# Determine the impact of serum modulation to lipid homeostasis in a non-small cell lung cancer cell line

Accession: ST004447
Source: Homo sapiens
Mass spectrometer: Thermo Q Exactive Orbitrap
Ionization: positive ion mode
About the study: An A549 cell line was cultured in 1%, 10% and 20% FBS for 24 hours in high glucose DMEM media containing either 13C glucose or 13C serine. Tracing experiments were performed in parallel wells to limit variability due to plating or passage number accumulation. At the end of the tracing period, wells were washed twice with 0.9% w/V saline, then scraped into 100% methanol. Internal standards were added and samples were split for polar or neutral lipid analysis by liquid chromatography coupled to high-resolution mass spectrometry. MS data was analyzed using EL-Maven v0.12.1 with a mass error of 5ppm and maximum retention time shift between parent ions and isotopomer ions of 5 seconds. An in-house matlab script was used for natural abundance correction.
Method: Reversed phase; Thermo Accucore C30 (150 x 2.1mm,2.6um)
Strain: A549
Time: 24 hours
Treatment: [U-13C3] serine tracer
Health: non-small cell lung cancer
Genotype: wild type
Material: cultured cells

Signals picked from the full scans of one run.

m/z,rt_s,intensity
239.106,6,9.3e5
573.251,48,3.7e6
589.225,48,1.2e6
320.170,102,6.7e6
574.254,126,1.5e6
397.146,126,1.0e6
258.110,129,1.4e7
232.154,129,2.3e6
325.125,130,3.7e6
573.251,130,6.5e6
280.092,130,4.1e6
204.123,130,2.7e6
246.170,130,1.5e6
295.115,130,1.4e6
339.141,130,9.7e5
218.138,131,1.6e6
311.146,134,1.1e6
381.188,134,1.1e6
274.164,134,1.1e6
337.162,134,1.0e6
353.157,134,1.0e6
325.162,134,1.2e6
323.146,136,1.3e6
290.159,136,8.8e5
367.172,136,1.1e6
369.188,136,8.7e5
341.099,137,9.7e5
589.226,137,3.5e6
341.157,137,1.0e6
318.191,140,2.0e6
334.185,140,1.3e6
376.233,142,1.0e6
362.217,143,2.2e6
336.201,143,1.1e6
383.146,143,1.0e6
339.120,143,1.0e6
357.131,146,1.0e6
399.141,151,1.3e6
378.212,153,2.0e6
274.274,160,2.1e6
304.300,177,4.5e6
333.334,245,9.1e5
332.331,249,3.6e6
487.356,285,1.2e6
315.174,287,1.2e6
496.340,362,7.0e6
522.355,390,2.4e6
515.387,459,2.2e6
524.371,572,1.2e7
543.418,688,1.9e6
413.265,775,1.8e7
436.341,775,5.6e6
429.239,775,4.9e6
803.542,775,1.4e7
798.587,775,1.2e7
819.516,775,2.4e6
454.292,775,8.8e5
391.284,776,5.2e7
209.080,776,1.9e6
430.243,777,1.3e6
702.213,833,1.1e6
326.341,857,1.5e6
298.310,861,1.2e6
312.326,861,1.9e7
368.424,861,9.1e5
338.341,891,5.9e7
675.675,891,1.1e7
360.323,891,8.3e6
355.367,891,2.6e6
321.314,891,1.9e6
383.399,891,1.5e6
697.657,891,2.8e6
777.232,891,9.5e5
774.280,892,1.4e6
326.341,893,1.7e6
776.231,893,1.4e6
728.522,896,2.6e6
884.544,904,5.5e6
889.498,904,8.9e5
340.357,922,2.4e6
573.251,927,3.2e6
325.125,927,1.4e6
589.225,927,1.0e6
696.474,941,9.9e5
850.251,945,1.7e6
679.448,948,1.6e6
752.522,951,9.5e5
680.522,958,7.4e6
780.539,967,8.9e5
706.538,968,5.3e6
712.526,970,8.8e5
429.372,971,4.3e6
469.365,971,1.6e6
778.537,974,3.1e6
838.558,975,1.9e6
697.524,975,1.3e6
791.307,975,1.2e6
675.543,976,1.5e7
728.521,978,1.4e6
1373.824,980,9.2e5
